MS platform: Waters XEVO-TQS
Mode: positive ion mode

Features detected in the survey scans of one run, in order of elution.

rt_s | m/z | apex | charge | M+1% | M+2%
767 | 274.765 | 2.8e6 | - | - | -
767 | 244.578 | 2.6e6 | - | - | -
767 | 131.451 | 2.6e6 | - | - | -
767 | 279.428 | 2.6e6 | - | - | -
767 | 274.954 | 2.5e6 | - | - | -
767 | 275.143 | 2.4e6 | - | - | -
767 | 124.770 | 2.3e6 | - | - | -
767 | 132.837 | 2.2e6 | - | - | -
769 | 282.264 | 8.1e6 | - | - | -
769 | 281.949 | 6.9e6 | - | - | -
769 | 281.697 | 6.1e6 | - | - | -
769 | 316.986 | 5.8e6 | - | - | -
769 | 263.169 | 5.4e6 | 2 | 53 | -
769 | 263.106 | 5.3e6 | - | - | -
769 | 263.295 | 5.1e6 | - | - | -
769 | 132.459 | 4.9e6 | - | - | -
769 | 252.204 | 4.7e6 | - | - | -
769 | 262.854 | 4.6e6 | - | - | -
769 | 316.860 | 4.6e6 | - | - | -
769 | 263.043 | 4.4e6 | - | - | -
769 | 278.609 | 4.3e6 | - | - | -
769 | 262.791 | 4.0e6 | - | - | -
769 | 228.004 | 3.7e6 | - | - | -
769 | 351.266 | 3.7e6 | - | - | -
769 | 279.491 | 3.5e6 | - | - | -
769 | 263.799 | 3.4e6 | - | - | -
769 | 281.444 | 3.3e6 | - | - | -
769 | 228.382 | 3.1e6 | - | - | -
769 | 227.752 | 3.1e6 | - | - | -
769 | 245.082 | 3.1e6 | - | - | -
769 | 263.547 | 2.9e6 | - | - | -
769 | 351.329 | 2.6e6 | - | - | -
769 | 317.994 | 2.5e6 | - | - | -
769 | 274.702 | 2.5e6 | - | - | -
771 | 317.112 | 5.7e6 | - | - | -
771 | 251.889 | 5.3e6 | - | - | -
771 | 252.330 | 5.1e6 | - | - | -
771 | 252.015 | 5.1e6 | - | - | -
771 | 252.267 | 5.1e6 | - | - | -
771 | 262.917 | 5.0e6 | 2 | 56 | -
771 | 252.141 | 5.0e6 | - | - | -
771 | 252.078 | 5.0e6 | - | - | -
771 | 251.637 | 4.9e6 | - | - | -
771 | 262.728 | 4.7e6 | - | - | -
771 | 263.232 | 4.6e6 | - | - | -
771 | 264.177 | 4.3e6 | - | - | -
771 | 251.763 | 4.3e6 | - | - | -
771 | 264.240 | 4.0e6 | - | - | -
771 | 252.393 | 4.0e6 | - | - | -
771 | 278.483 | 3.9e6 | - | - | -
771 | 263.988 | 3.8e6 | - | - | -
771 | 350.573 | 3.6e6 | - | - | -
771 | 264.051 | 3.5e6 | - | - | -
771 | 228.130 | 3.3e6 | - | - | -
771 | 353.094 | 3.2e6 | - | - | -
771 | 350.510 | 3.0e6 | - | - | -
771 | 317.868 | 2.7e6 | - | - | -
773 | 316.671 | 5.0e6 | - | - | -
773 | 228.193 | 4.6e6 | - | - | -
773 | 251.574 | 3.8e6 | - | - | -
773 | 350.762 | 3.7e6 | - | - | -
773 | 498.901 | 3.2e6 | - | - | -
773 | 150.233 | 2.9e6 | - | - | -
775 | 279.365 | 3.9e6 | - | - | -
775 | 227.878 | 3.3e6 | - | - | -
775 | 149.098 | 3.1e6 | - | - | -
777 | 408.923 | 7.6e6 | - | - | -
777 | 409.364 | 6.9e6 | - | - | -
779 | 240.104 | 2.0e7 | - | - | -
779 | 326.186 | 1.2e7 | - | - | -
779 | 409.301 | 8.5e6 | - | - | -
779 | 409.049 | 7.7e6 | - | - | -
779 | 409.427 | 7.4e6 | - | - | -
779 | 408.860 | 7.2e6 | - | - | -
779 | 408.797 | 7.0e6 | - | - | -
779 | 408.734 | 7.0e6 | - | - | -
779 | 367.083 | 4.9e6 | - | - | -
781 | 359.584 | 5.2e7 | - | - | -
781 | 240.167 | 1.9e7 | 2 | 31 | -
781 | 239.852 | 1.7e7 | - | - | -
781 | 239.789 | 1.7e7 | - | - | -
781 | 326.060 | 1.3e7 | - | - | -
781 | 326.249 | 1.3e7 | - | - | -
781 | 326.312 | 1.2e7 | - | - | -
781 | 267.833 | 1.0e7 | - | - | -
781 | 325.934 | 1.0e7 | - | - | -
781 | 325.808 | 9.2e6 | - | - | -
781 | 402.496 | 8.6e6 | - | - | -
781 | 402.307 | 8.5e6 | - | - | -
781 | 402.433 | 7.9e6 | - | - | -
781 | 325.745 | 7.9e6 | - | - | -
781 | 408.986 | 7.8e6 | 2 | 68 | -
781 | 409.112 | 7.5e6 | - | - | -
781 | 409.175 | 7.4e6 | - | - | -
781 | 91.238 | 7.2e6 | - | - | -
781 | 408.671 | 6.6e6 | - | - | -
781 | 408.608 | 6.1e6 | - | - | -
781 | 374.392 | 6.1e6 | - | - | -
781 | 374.518 | 5.4e6 | - | - | -
781 | 367.209 | 5.2e6 | - | - | -
